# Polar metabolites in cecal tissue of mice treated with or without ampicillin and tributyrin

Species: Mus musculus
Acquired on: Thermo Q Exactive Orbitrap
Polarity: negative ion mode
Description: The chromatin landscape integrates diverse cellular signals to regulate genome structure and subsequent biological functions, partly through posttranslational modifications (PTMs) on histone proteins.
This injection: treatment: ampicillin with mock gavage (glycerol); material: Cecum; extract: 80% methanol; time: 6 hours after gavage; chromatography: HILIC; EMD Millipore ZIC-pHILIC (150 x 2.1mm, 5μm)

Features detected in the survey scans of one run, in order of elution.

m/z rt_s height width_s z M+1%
215.067 741 3.8e4 16 - -
242.944 741 3.6e4 37 - -
294.953 741 3.6e4 37 - -
272.959 743 4.1e4 29 - -
73.003 745 1.0e5 8 - -
305.070 745 6.2e4 19 - -
111.009 747 1.5e5 8 - -
193.072 747 1.0e5 19 - -
114.936 747 6.8e4 10 - -
135.031 747 6.4e4 10 - -
173.093 749 1.7e5 18 - -
293.176 749 5.0e4 215 - -
73.003 751 1.0e5 6 - -
173.057 751 8.5e4 14 - -
182.046 751 8.3e4 16 - -
168.078 753 3.4e4 14 - -
209.067 755 2.0e5 18 1 9
128.960 755 1.7e5 106 - -
89.941 755 6.3e4 89 - -
145.051 755 5.6e4 8 - -
68.014 755 4.5e4 8 - -
116.035 757 1.3e5 25 - -
73.003 757 1.2e5 12 - -
236.005 757 5.7e4 37 - -
249.007 758 4.4e4 17 - -
152.996 760 3.0e5 14 1 3
111.009 760 1.8e5 17 - -
217.108 760 4.1e4 14 - -
131.071 760 3.6e4 156 - -
197.012 762 3.4e4 21 - -
368.094 762 3.4e4 17 - -
302.073 762 3.3e4 17 - -
71.014 764 2.2e5 33 - -
59.014 764 1.5e5 29 - -
84.020 764 3.8e4 27 - -
121.052 764 3.3e4 38 - -
163.061 766 6.4e4 17 - -
172.958 766 4.1e4 25 - -
638.162 767 5.6e4 14 1 22
187.097 768 3.2e5 15 1 9
206.082 768 5.5e4 23 - -
187.036 768 5.0e4 17 - -
132.030 772 1.7e5 13 - -
116.035 772 1.1e5 261 - -
119.035 774 2.0e5 17 - -
191.056 774 6.7e4 17 - -
420.145 774 6.7e4 17 1 20
155.002 774 6.3e4 19 - -
219.051 774 5.6e4 19 - -
205.083 774 4.7e4 15 - -
302.055 774 4.0e4 11 - -
238.994 774 3.5e4 11 - -
466.204 774 4.1e4 11 1 20
448.194 774 3.6e4 13 1 25
59.014 776 1.4e5 13 - -
274.177 776 8.0e4 15 1 16
150.049 776 4.1e4 13 - -
370.088 776 3.6e4 13 - -
627.194 776 4.1e4 9 1 18
383.114 778 4.3e4 17 - -
559.204 778 2.3e5 13 1 18
816.307 778 5.8e4 11 1 30
712.256 778 4.9e4 9 1 26
535.109 778 3.3e4 19 1 26
472.149 778 3.3e4 19 1 27
177.040 780 1.5e5 19 1 7
73.003 780 1.3e5 17 - -
162.041 780 4.8e4 42 - -
318.096 780 4.3e4 19 - -
148.044 780 3.4e4 72 - -
455.153 780 5.1e4 13 1 15
164.039 781 2.5e5 15 - -
84.009 781 2.0e5 142 - -
171.006 781 1.6e5 17 - -
78.959 781 5.4e4 19 - -
230.020 781 4.3e4 11 - -
226.048 781 4.0e4 11 - -
175.072 781 4.0e4 17 - -
644.268 782 2.4e5 11 1 23
775.338 782 1.6e5 11 1 29
797.320 782 7.1e4 13 1 25
455.098 782 4.5e4 17 1 19
107.036 783 1.5e5 7 - -
132.057 783 6.3e4 7 - -
134.036 783 3.3e4 7 - -
540.217 784 7.6e4 19 1 21
556.190 784 4.2e4 21 1 19
671.287 784 3.8e4 15 1 22
245.043 785 9.5e4 15 - -
166.044 785 4.1e4 8 - -
649.304 786 1.6e5 13 1 23
518.234 786 7.1e4 13 1 16
132.066 787 7.3e4 28 - -
189.040 787 5.1e4 13 - -
88.068 787 5.0e4 8 - -
304.078 787 4.8e4 23 - -
169.008 787 4.0e4 19 - -
784.150 787 2.3e5 15 1 31
780.374 787 6.5e4 15 1 30
125.018 789 3.6e5 17 - -
103.040 789 1.7e5 156 - -
73.004 789 9.4e4 8 - -
98.007 789 7.8e4 17 - -
307.114 789 4.1e4 15 - -
136.033 791 2.3e5 9 - -
261.131 791 1.6e5 17 - -
89.037 791 1.4e5 15 - -
228.081 791 1.4e5 17 - -
131.059 791 1.4e5 19 - -
97.028 791 5.8e4 17 - -
193.035 791 4.9e4 80 - -
170.997 793 3.6e5 23 1 4
139.984 793 2.3e5 11 - -
73.003 793 2.2e5 15 - -
283.030 793 9.0e4 17 - -
114.936 793 5.9e4 36 - -
323.079 793 5.3e4 11 - -
284.117 793 3.6e4 19 - -
367.105 793 3.3e4 21 - -
654.340 793 1.5e5 15 1 27
785.410 793 1.0e5 13 1 33
523.270 793 8.7e4 15 1 19
111.009 795 2.3e5 21 - -
88.067 795 6.0e4 15 - -
676.323 795 4.5e4 15 1 27
586.096 795 4.2e4 13 1 23
442.168 795 3.4e4 25 - -
138.019 797 1.8e5 8 - -
236.077 797 1.3e5 15 - -
132.030 797 1.3e5 15 - -
299.087 797 9.8e4 21 - -
87.045 797 3.8e4 27 - -
193.024 797 3.5e4 25 - -
545.254 797 4.5e4 15 1 18
207.051 798 2.0e5 21 1 9
72.993 798 1.4e5 133 - -
200.056 798 8.1e4 15 - -
137.987 798 5.2e4 23 - -
252.066 798 3.8e4 17 - -
211.039 798 3.5e4 11 - -
452.139 799 6.9e4 13 1 13
198.049 800 2.2e5 32 1 6
206.030 800 2.2e5 30 1 12
167.013 800 1.2e5 15 - -
294.993 800 9.5e4 27 - -
189.088 800 6.8e4 13 - -
68.014 800 5.8e4 8 - -
175.072 800 5.1e4 13 - -
214.023 800 4.2e4 32 - -
271.102 802 1.5e5 10 - -
88.004 802 1.5e5 32 - -
298.114 802 8.7e4 11 - -
238.128 802 4.4e4 46 - -
239.115 802 3.4e4 11 - -
310.078 804 3.5e5 11 1 11
292.067 804 2.9e5 13 1 12
57.034 804 2.8e5 61 - -
112.988 804 1.9e5 19 1 7
73.004 804 1.8e5 15 - -
213.976 804 1.7e5 13 - -
283.068 804 1.6e5 15 1 13
192.023 804 1.4e5 57 - -
94.981 804 8.8e4 25 - -
245.114 804 6.1e4 15 - -
309.094 804 5.6e4 13 - -
236.005 804 5.5e4 19 - -
300.039 804 5.4e4 32 - -
188.093 804 5.0e4 15 - -
243.062 804 4.1e4 15 - -
118.093 804 3.3e4 13 - -
665.172 805 1.2e5 29 1 29
486.194 805 7.3e4 13 1 21
460.168 805 3.8e4 11 1 15
111.009 806 3.4e5 21 - -
59.014 806 3.2e5 15 - -
83.025 806 2.3e5 208 - -
209.030 806 1.9e5 65 - -
254.015 806 1.7e5 13 - -
143.035 806 1.2e5 17 - -
259.091 806 1.1e5 10 - -
133.014 806 1.0e5 21 - -
140.072 806 8.0e4 25 - -
172.958 806 6.1e4 15 - -
125.900 806 4.6e4 10 - -
144.030 806 4.5e4 19 - -
242.103 806 4.2e4 21 - -
99.045 806 4.0e4 15 - -
91.030 806 3.5e4 17 - -
116.929 806 3.5e4 15 - -
144.006 806 3.4e4 15 - -
157.051 806 3.3e4 142 - -
186.038 808 2.0e5 11 - -
113.024 808 1.1e5 75 - -
221.066 808 7.1e4 21 - -
119.048 808 6.3e4 13 - -
94.030 808 5.7e4 27 - -
184.061 808 5.4e4 25 - -
127.999 808 4.7e4 55 - -
232.031 808 4.5e4 10 - -
152.996 808 4.1e4 13 - -
